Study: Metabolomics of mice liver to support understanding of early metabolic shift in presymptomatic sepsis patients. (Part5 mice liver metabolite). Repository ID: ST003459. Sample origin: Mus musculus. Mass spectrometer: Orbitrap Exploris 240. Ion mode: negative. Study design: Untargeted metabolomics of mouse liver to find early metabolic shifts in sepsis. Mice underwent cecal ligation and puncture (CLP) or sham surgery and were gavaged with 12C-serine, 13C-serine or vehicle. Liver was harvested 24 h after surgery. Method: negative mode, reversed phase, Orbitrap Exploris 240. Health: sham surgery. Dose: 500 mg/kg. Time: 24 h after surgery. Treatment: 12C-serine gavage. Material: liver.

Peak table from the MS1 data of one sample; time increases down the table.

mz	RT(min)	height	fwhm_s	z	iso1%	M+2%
622.707	8.63	5.9e4	54	-	-	-
619.767	8.63	5.6e4	30	-	-	-
548.798	8.63	5.5e4	25	-	-	-
289.895	8.63	4.9e4	26	-	-	-
342.854	8.63	4.5e4	15	-	-	-
349.836	8.64	1.7e5	61	-	-	-
534.805	8.64	1.3e5	61	-	-	-
190.934	8.64	6.4e4	11	-	-	-
406.847	8.64	5.9e4	71	-	-	-
498.785	8.64	4.8e4	12	-	-	-
245.887	8.67	6.8e4	30	-	-	-
248.904	8.68	2.8e5	55	-	-	-
252.916	8.68	1.6e5	44	-	-	-
163.847	8.68	1.2e5	45	-	-	-
161.850	8.68	1.2e5	38	-	-	-
420.841	8.68	1.2e5	55	-	-	-
240.872	8.68	1.1e5	54	-	-	-
219.951	8.68	9.1e4	23	-	-	-
122.894	8.68	8.3e4	49	-	-	-
198.932	8.68	5.1e4	27	-	-	-
223.901	8.69	1.1e5	11	-	-	-
161.894	8.69	5.1e4	42	-	-	-
610.809	8.69	5.0e4	28	-	-	-
313.238	8.70	2.3e5	4	1	20	-
602.793	8.70	9.1e4	59	-	-	-
458.161	8.70	8.4e4	3	-	-	-
316.875	8.70	8.1e4	77	-	-	-
448.132	8.70	6.8e4	3	-	-	-
173.909	8.70	6.7e4	48	-	-	-
133.907	8.72	1.5e5	55	-	-	-
129.867	8.72	1.4e5	44	-	-	-
514.894	8.72	6.7e4	12	-	-	-
302.912	8.72	4.5e4	45	-	-	-
201.889	8.73	3.5e5	55	-	-	-
123.902	8.73	1.9e5	57	-	-	-
303.913	8.73	1.3e5	55	-	-	-
174.908	8.73	6.4e4	51	-	-	-
146.931	8.73	6.4e4	54	-	-	-
508.874	8.73	5.7e4	58	-	-	-
247.902	8.74	8.6e4	35	-	-	-
223.902	8.74	7.0e4	4	-	-	-
205.883	8.74	4.6e4	18	-	-	-
283.856	8.75	4.7e4	38	-	-	-
324.880	8.75	4.6e4	11	-	-	-
134.895	8.78	1.2e5	5	-	-	-
388.155	8.78	9.4e4	3	-	-	-
183.856	8.78	8.2e4	2	-	-	-
147.947	8.78	6.0e4	32	-	-	-
158.939	8.78	5.5e4	14	-	-	-
163.978	8.78	4.8e4	25	-	-	-
300.920	8.79	8.8e4	7	-	-	-
297.925	8.79	6.3e4	17	-	-	-
402.867	8.79	5.4e4	15	-	-	-
547.204	8.80	3.5e5	5	-	-	-
559.177	8.80	2.1e5	5	-	-	-
569.206	8.80	1.7e5	5	-	-	-
255.929	8.80	1.5e5	7	-	-	-
761.198	8.80	1.3e5	5	1	38	27
185.947	8.80	8.9e4	6	-	-	-
102.934	8.80	7.6e4	22	-	-	-
561.174	8.80	6.3e4	5	-	-	-
186.934	8.80	5.7e4	11	-	-	-
509.236	8.80	5.2e4	3	-	-	-
152.978	8.80	5.2e4	6	-	-	-
442.166	8.80	5.0e4	5	-	-	-
705.169	8.80	4.6e4	3	-	-	-
562.179	8.80	4.5e4	4	-	-	-
130.944	8.81	3.7e5	13	-	-	-
541.264	8.81	2.7e5	4	-	-	-
615.268	8.81	2.1e5	5	1	23	-
456.304	8.81	1.9e5	3	-	-	-
725.149	8.81	1.8e5	5	1	47	42
539.172	8.81	1.7e5	4	-	-	-
501.202	8.81	1.5e5	3	-	-	-
265.148	8.81	1.4e5	5	-	-	-
469.264	8.81	1.3e5	3	-	-	-
598.239	8.81	1.2e5	3	-	-	-
203.087	8.81	1.1e5	4	-	-	-
715.200	8.81	1.1e5	5	1	62	-
570.211	8.81	1.1e5	5	-	-	-
677.239	8.81	1.1e5	5	-	-	-
561.232	8.81	9.7e4	3	-	-	-
494.228	8.81	9.7e4	3	-	-	-
293.179	8.81	9.6e4	3	-	-	-
217.952	8.81	9.1e4	9	-	-	-
495.267	8.81	8.6e4	3	-	-	-
755.181	8.81	8.2e4	4	-	-	-
647.132	8.81	7.8e4	4	-	-	-
121.913	8.81	6.5e4	18	-	-	-
357.910	8.81	5.4e4	7	-	-	-
131.944	8.81	5.2e4	34	-	-	-
344.864	8.81	5.0e4	22	-	-	-
579.218	8.82	3.5e5	3	1	31	-
693.211	8.82	3.0e5	5	1	33	27
923.543	8.82	2.9e5	3	1	60	-
421.227	8.82	2.8e5	4	1	29	-
403.953	8.82	2.4e5	5	1	17	-
410.299	8.82	2.2e5	3	-	-	-
913.586	8.82	2.0e5	3	1	51	-
624.215	8.82	1.9e5	5	-	-	-
